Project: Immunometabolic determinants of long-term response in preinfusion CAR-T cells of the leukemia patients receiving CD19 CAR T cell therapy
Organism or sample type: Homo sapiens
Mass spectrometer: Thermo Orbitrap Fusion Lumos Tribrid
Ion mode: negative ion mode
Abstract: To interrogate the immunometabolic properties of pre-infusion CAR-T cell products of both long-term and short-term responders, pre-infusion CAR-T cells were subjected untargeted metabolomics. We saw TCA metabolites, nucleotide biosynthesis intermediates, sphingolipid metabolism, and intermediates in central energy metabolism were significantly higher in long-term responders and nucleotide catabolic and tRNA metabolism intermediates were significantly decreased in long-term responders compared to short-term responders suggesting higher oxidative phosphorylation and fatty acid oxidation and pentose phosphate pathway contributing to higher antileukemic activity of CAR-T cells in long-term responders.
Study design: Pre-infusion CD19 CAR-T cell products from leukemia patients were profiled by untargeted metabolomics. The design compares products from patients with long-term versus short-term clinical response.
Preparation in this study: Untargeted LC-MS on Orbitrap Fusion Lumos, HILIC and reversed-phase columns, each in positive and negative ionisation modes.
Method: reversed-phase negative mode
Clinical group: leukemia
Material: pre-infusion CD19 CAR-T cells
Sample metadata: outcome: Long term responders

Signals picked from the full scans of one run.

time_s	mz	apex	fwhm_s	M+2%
242	129.9366	6.0e4	13	-
242	147.0301	5.9e4	7	-
242	229.8745	5.7e4	11	-
242	371.9013	4.3e4	10	-
242	161.0459	1.4e5	98	-
242	236.9292	8.4e4	11	-
242	808.3122	5.2e4	12	-
242	180.9737	5.0e4	11	-
243	186.0775	1.6e5	4	-
243	162.8394	9.5e4	12	-
243	219.8628	4.7e4	10	-
243	129.0195	1.5e5	13	-
243	488.8288	4.2e4	10	-
244	217.8656	3.1e5	11	-
244	174.9564	2.9e5	11	-
244	352.8540	1.8e5	10	-
244	198.9377	1.5e5	11	-
244	157.8633	1.4e5	11	-
244	127.8704	1.4e5	10	-
244	233.9310	1.3e5	11	-
244	209.8336	1.3e5	10	-
244	239.9032	9.4e4	11	-
244	420.8414	9.3e4	10	-
244	159.8604	8.8e4	10	-
244	111.0202	8.8e4	17	-
244	261.8512	7.1e4	10	-
244	285.9089	5.4e4	11	-
244	252.9164	5.0e4	11	-
244	101.9412	4.6e4	10	-
245	146.9389	2.9e5	84	-
245	125.8734	2.0e5	6	-
245	161.8502	5.5e4	10	-
245	192.9293	5.0e4	11	-
245	202.0899	2.6e5	18	-
245	202.0549	8.6e4	9	-
246	201.6859	6.7e4	6	-
246	189.0407	4.6e4	3	-
246	458.1796	8.4e4	3	-
247	125.8734	1.9e5	5	-
247	117.9288	1.5e5	3	-
247	376.1187	1.2e5	3	-
247	163.8472	4.4e4	10	-
250	202.0454	6.2e4	11	-
250	202.0931	2.5e5	4	-
250	378.1345	1.8e5	4	-
250	202.0995	7.5e4	22	-
251	202.0581	2.4e5	4	-
251	202.0962	1.7e5	5	-
251	123.9467	1.6e5	4	-
251	202.4741	1.2e5	5	-
251	202.1023	1.2e5	4	-
251	201.6864	1.1e5	3	-
251	202.1057	7.4e4	4	-
251	197.0660	1.8e5	3	-
251	215.0755	9.7e4	2	-
252	202.0612	2.5e5	17	-
252	233.0627	2.1e5	5	-
252	117.0195	1.4e5	8	-
252	126.9052	1.4e5	4	-
252	173.0458	1.2e5	6	-
252	352.0091	1.2e5	4	-
252	247.9978	1.1e5	5	-
252	295.0334	1.0e5	5	-
252	499.0699	1.0e5	4	37
252	148.0488	9.8e4	3	-
252	420.0464	9.6e4	3	-
252	111.0202	9.2e4	5	-
252	586.1290	9.1e4	4	25
252	664.1455	8.6e4	3	-
252	300.9769	8.1e4	6	-
252	175.0616	8.0e4	5	-
252	472.0860	7.1e4	3	31
252	715.2333	7.0e4	2	-
252	202.0484	6.9e4	5	-
252	506.1620	6.9e4	3	-
252	127.0403	6.6e4	14	-
252	254.0079	6.5e4	3	-
252	435.0787	6.4e4	4	-
252	421.0534	6.3e4	4	-
252	618.1398	6.0e4	4	-
252	187.0617	5.9e4	6	-
252	594.1627	5.8e4	3	-
252	202.1147	5.8e4	4	-
252	714.2394	5.7e4	2	-
252	613.1479	5.6e4	3	-
252	548.1571	5.2e4	3	-
252	251.9924	5.0e4	4	-
252	567.2040	4.9e4	3	-
252	255.9792	4.8e4	5	-
252	279.0557	4.8e4	5	-
252	113.0246	4.7e4	137	-
252	353.1398	4.6e4	4	-
252	189.0772	4.5e4	6	-
253	123.9466	2.2e5	3	-
253	141.9128	8.2e4	5	-
253	392.1141	6.3e4	3	-
253	384.0695	5.6e4	4	-
253	103.9204	5.4e4	4	-
253	131.0352	2.6e5	17	-
253	129.0196	1.9e5	7	-
253	266.0079	1.3e5	4	-
253	319.0137	7.6e4	5	-
253	143.0353	5.7e4	31	-
253	265.0002	5.2e4	5	-
253	428.0797	4.7e4	5	-
253	502.0057	4.3e4	3	-
254	309.9980	2.4e5	5	-
254	121.0446	1.3e5	10	-
254	127.0151	1.1e5	9	-
254	498.0627	9.6e4	5	-
254	122.0250	9.3e4	9	-
254	356.0037	6.5e4	6	-
254	117.0559	6.2e4	10	-
254	544.0679	5.3e4	5	-
254	147.0666	4.6e4	8	-
254	137.0247	4.5e4	13	-
255	146.9662	1.8e5	8	-
255	115.9209	1.1e5	5	-
255	111.0202	8.3e4	6	-
255	134.8949	6.5e4	9	-
255	116.0355	5.5e4	8	-
256	190.9289	3.2e5	15	11
256	146.9389	2.1e5	15	-
256	198.9377	9.5e4	9	-
256	144.9237	9.4e4	9	-
256	202.0508	7.2e4	7	-
256	233.9311	7.1e4	9	-
256	173.9265	6.6e4	9	-
256	197.9036	4.9e4	8	-
256	129.9366	4.8e4	8	-
257	215.8687	3.1e5	8	-
257	225.8976	2.2e5	8	-
257	217.8657	2.0e5	7	-
257	135.9023	7.0e4	8	-
257	227.8946	6.8e4	8	-
257	306.0769	5.5e4	4	-
257	239.9032	6.0e4	9	-
257	219.8458	5.4e4	8	-
257	204.1232	4.8e4	2	-
258	218.1036	1.7e5	3	-
258	125.8734	1.5e5	9	-
258	115.9209	1.0e5	3	-
258	127.8705	9.3e4	8	-
258	352.8541	9.1e4	9	-
258	162.8395	7.8e4	9	-
258	202.0575	1.3e5	6	-
258	201.6824	6.4e4	9	-
258	202.1056	5.1e4	5	-
259	472.1590	6.0e4	3	-
260	157.8634	1.2e5	8	-
260	127.0151	9.2e4	4	-
260	307.8564	6.3e4	9	-
260	114.9343	4.5e4	5	-
260	197.8092	3.0e5	8	-
260	195.8119	2.4e5	8	-
260	199.8065	1.3e5	8	-
261	205.8391	2.9e5	8	-
261	207.8364	2.8e5	9	-
261	160.8424	9.0e4	9	-
261	209.8336	8.8e4	9	-
261	122.0250	8.5e4	5	-
261	115.9209	8.2e4	2	-
261	159.8604	7.4e4	8	-
261	420.8416	5.8e4	8	-
262	202.0643	2.0e5	10	-
262	202.0579	1.0e5	2	-
263	116.0355	4.8e4	8	-
264	127.0152	9.3e4	4	-
265	199.0085	5.9e4	5	-
267	122.0249	8.1e4	4	-
267	115.9209	6.2e4	6	-
267	123.9466	4.3e4	4	-
268	126.9053	1.6e5	7	-
269	120.0566	6.2e4	4	-
270	379.0503	1.2e5	5	-
270	151.3251	5.6e4	2	-
270	120.0569	2.9e5	3	-
270	357.0683	2.7e5	3	-
270	325.1310	2.6e5	3	-
270	347.1129	2.4e5	5	-
270	165.0501	1.4e5	3	-
270	530.1205	1.4e5	3	-
270	341.0959	1.4e5	3	-
270	233.9934	9.2e4	5	-
270	359.0689	8.4e4	3	-
270	269.9701	7.7e4	5	-
270	552.1027	7.4e4	4	-
270	133.0603	7.2e4	4	-
270	150.8155	7.0e4	3	-
270	355.0571	6.6e4	3	-
270	105.0743	6.2e4	3	-
270	195.0609	5.5e4	3	-
270	183.0606	5.3e4	3	-
270	172.0496	5.2e4	5	-
270	354.0653	5.0e4	3	-
270	201.9983	4.7e4	5	-
270	392.0373	4.3e4	4	-
271	126.9051	1.5e5	3	-
272	311.9126	3.2e5	5	-
272	313.9096	2.9e5	5	-
272	275.9357	2.6e5	6	-
272	277.9327	1.7e5	5	-
272	202.0610	1.5e5	8	-
272	219.0582	1.3e5	5	-
272	315.9065	8.9e4	5	-
272	369.0948	8.4e4	6	-
272	135.0508	7.1e4	16	-
272	240.9668	5.0e4	6	-
272	195.8116	2.5e5	5	-
272	295.9933	2.0e5	6	-
272	199.8062	1.6e5	5	-
272	121.0446	1.1e5	14	-
273	202.0900	2.2e5	19	-
273	202.0581	6.8e4	3	-
273	201.6844	6.1e4	6	-
273	808.3121	4.8e4	8	-
274	241.0403	4.8e4	6	-
275	127.0151	1.1e5	10	-
275	274.0894	4.5e4	4	-
275	128.0355	1.0e5	15	-
275	122.0249	8.8e4	6	-
275	129.0195	7.5e4	13	-
275	116.0354	5.5e4	6	-
276	117.0195	9.6e4	11	-
276	111.0202	9.1e4	4	-
278	135.0508	7.6e4	177	-
279	128.0355	1.0e5	4	-
279	202.0994	6.6e4	11	-
279	129.0195	7.5e4	4	-
281	115.9209	6.8e4	12	-
282	117.0195	1.0e5	9	-
282	124.1221	7.8e4	3	-
283	128.0355	1.0e5	5	-
283	122.0250	1.0e5	9	-
283	129.0195	8.5e4	74	-
283	202.4735	5.0e4	6	-
286	126.9052	3.3e5	67	-
286	131.0352	9.6e4	230	-
286	123.9466	5.9e4	74	-
287	117.0195	1.1e5	268	-
287	129.0559	7.6e4	50	-
288	202.0578	8.1e4	11	-
288	127.0151	1.2e5	21	-
288	111.0202	1.1e5	9	-
290	144.9236	8.7e4	75	-
290	100.9337	4.4e4	74	-
290	387.0256	1.4e5	3	-
290	128.0355	1.1e5	6	-
290	404.0157	6.4e4	3	-
292	205.8391	1.8e5	70	-
292	217.8656	7.4e4	72	-
292	116.0355	7.1e4	74	-
292	209.8335	5.7e4	71	-
292	157.8633	4.6e4	71	-
292	198.9377	4.3e4	75	-
292	171.0124	1.9e5	4	-
292	215.8686	1.2e5	71	-
292	125.8734	6.3e4	72	-
294	207.8363	1.7e5	71	-
294	146.9389	2.1e5	74	-
296	115.9209	8.7e4	63	-
297	159.0666	2.2e5	7	-
298	202.0581	8.0e4	8	-
299	201.6848	4.7e4	9	-
300	190.9288	3.3e5	74	-
301	127.0151	1.2e5	7	-
302	157.0510	9.2e4	31	-
303	128.0355	1.1e5	3	-
304	225.0077	4.9e4	3	-
304	114.0198	4.4e4	73	-
305	165.0196	1.8e5	11	-
305	122.0361	5.8e4	60	-
305	134.0363	5.7e4	63	-
305	141.0308	9.2e4	74	-
306	127.0151	1.2e5	148	-
310	215.0925	6.4e4	13	-
313	186.1139	2.0e5	3	-
313	125.0358	8.4e4	69	-
313	136.0518	4.9e4	45	-
313	185.0821	4.6e4	40	-
315	273.0982	1.1e5	5	-
315	202.0578	7.8e4	8	-
318	111.0202	1.3e5	59	-
321	121.0297	1.1e5	51	-
321	131.0716	8.1e4	16	-
321	202.0518	4.3e4	11	-
321	109.0409	9.0e4	61	-
322	185.0280	5.9e4	7	-
323	213.9639	2.5e5	4	7
323	209.0039	6.2e4	58	-
324	130.9928	9.6e4	59	-
325	202.0580	8.5e4	6	-
325	195.0646	5.6e4	4	-
326	273.0982	1.3e5	4	-
328	434.1606	5.8e4	3	-
329	202.4737	6.2e4	4	-
329	179.0352	4.5e4	6	-
329	193.0705	5.2e4	3	-
329	135.0448	4.4e4	76	-
330	188.9983	6.2e4	59	-
330	145.0872	5.3e4	8	-
335	202.0553	1.0e5	13	-
336	165.0752	1.7e5	3	-
336	275.0732	1.3e5	3	-
336	136.0518	4.6e4	19	-
336	201.6838	6.4e4	11	-
337	106.0412	8.2e4	54	-
339	261.1345	9.9e4	4	-
339	179.0352	6.5e4	6	-
339	162.8394	6.9e4	76	-
339	225.8975	6.7e4	72	-
340	200.1308	8.2e4	3	-
340	202.4729	7.7e4	3	-
340	808.3122	4.5e4	26	-
340	229.1084	5.4e4	4	-
341	313.0808	1.1e5	3	-
341	202.0483	5.8e4	8	-
341	255.8224	6.5e4	38	-
341	257.8194	6.4e4	58	-
342	126.9052	2.0e5	9	-
342	127.0767	1.6e5	5	-
342	231.1238	6.6e4	3	-
344	160.8423	7.6e4	76	-
344	219.8457	5.3e4	62	-
345	207.9307	1.6e5	74	-
345	145.9311	1.4e5	74	-
345	117.9288	7.2e4	82	-
345	129.9760	4.4e4	44	-
345	174.9563	3.1e5	66	-
345	226.9951	1.5e5	38	-
345	353.0493	9.0e4	3	-
345	158.9789	6.0e4	66	-
346	146.9662	2.0e5	45	-
346	202.0580	1.7e5	6	-
346	168.9898	7.2e4	36	-
346	153.0309	5.6e4	6	-
347	162.9991	7.5e4	24	-
347	202.0518	5.2e4	14	-
347	145.0873	4.8e4	5	-
347	360.2399	4.6e4	3	-
349	126.9053	1.4e5	2	-
350	199.0989	5.8e4	8	-
350	201.6821	4.8e4	3	-
351	202.0898	1.9e5	6	-
351	202.0994	6.8e4	9	-
352	111.0202	7.2e4	4	-
353	209.0794	5.3e4	3	-
354	202.0575	6.1e4	7	-
358	202.0580	1.1e5	5	-
358	228.9941	1.5e5	41	-
361	116.9287	2.4e5	2	-
361	111.0202	8.4e4	8	-
361	221.0822	1.9e5	4	-
362	202.0609	1.3e5	10	-
362	202.0550	4.4e4	5	-
362	202.0994	6.1e4	7	-
362	223.0285	4.8e4	3	-
365	227.0928	1.8e5	3	-
365	174.9992	4.6e4	56	-
365	214.1450	9.3e4	3	-
365	201.6826	7.5e4	7	-
368	138.0198	1.2e5	3	-
369	201.6847	8.0e4	8	-
369	202.0744	4.4e4	15	-
371	145.0873	6.6e4	5	-
371	202.0486	5.3e4	4	-
373	126.9052	2.6e5	51	-
373	202.0580	1.4e5	5	-
373	202.1025	5.0e4	7	-
374	202.0535	5.8e4	7	-
375	249.0324	9.9e4	4	-
375	259.0013	2.3e5	35	-
376	137.0246	9.4e4	8	-
377	180.9898	2.1e5	25	-
378	223.0285	7.1e4	3	-
378	141.0308	8.4e4	45	-
378	155.0465	4.2e4	46	-
379	202.0533	5.5e4	6	-
379	371.0310	5.1e4	3	-
380	123.0202	5.1e4	41	-
382	116.0355	6.8e4	81	-
382	185.0822	4.9e4	12	-
383	109.0409	1.4e5	44	-
383	111.0202	1.2e5	76	-
383	152.0468	5.0e4	42	-
383	113.0358	4.6e4	39	-
383	125.0359	1.1e5	40	-
383	122.0362	1.0e5	27	-
385	244.9857	1.4e5	25	-
385	202.0550	6.4e4	7	-
385	196.9856	5.1e4	24	-
385	193.0099	4.5e4	34	-
386	202.0898	2.5e5	10	-
386	136.0519	7.4e4	42	-
386	201.6822	6.7e4	4	-
386	168.0305	4.9e4	12	-
386	134.0363	8.3e4	42	-
387	116.0256	5.2e4	56	-
388	202.0577	1.2e5	7	-
388	202.1089	4.6e4	10	-
